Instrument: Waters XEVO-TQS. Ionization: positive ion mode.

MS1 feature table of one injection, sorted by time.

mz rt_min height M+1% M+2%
118.753 9.07 1.2e6 - -
199.357 9.12 2.2e6 - -
183.992 9.12 1.8e6 - -
395.186 9.12 1.8e6 - -
158.255 9.12 1.7e6 - -
118.881 9.12 1.6e6 - -
166.386 9.12 1.5e6 - -
155.118 9.12 1.3e6 - -
361.386 9.17 1.4e6 - -
268.114 9.17 1.4e6 - -
201.086 9.23 1.9e6 - -
121.890 9.23 1.9e6 - -
368.172 9.23 1.1e6 - -
394.802 9.28 1.1e6 - -
394.738 9.28 1.0e6 - -
161.520 9.33 1.5e6 - -
224.965 9.33 1.5e6 - -
358.697 9.33 1.3e6 - -
361.002 9.39 2.2e6 - -
305.372 9.39 1.7e6 - -
122.211 9.39 1.6e6 - -
361.322 9.39 1.6e6 - -
349.159 9.39 1.5e6 - -
395.314 9.39 1.0e6 - -
119.265 9.44 2.4e6 - -
120.034 9.44 1.7e6 - -
305.436 9.44 1.7e6 - -
119.329 9.44 1.5e6 - -
422.072 9.44 1.4e6 - -
336.868 9.44 1.3e6 - -
162.289 9.49 2.1e6 - -
394.866 9.49 1.4e6 - -
183.736 9.49 1.1e6 - -
304.668 9.54 1.9e6 - -
157.679 9.54 1.4e6 - -
202.110 9.54 1.1e6 - -
337.124 9.60 2.0e6 - -
358.569 9.60 1.2e6 - -
359.274 9.60 9.8e5 - -
336.676 9.65 1.6e6 - -
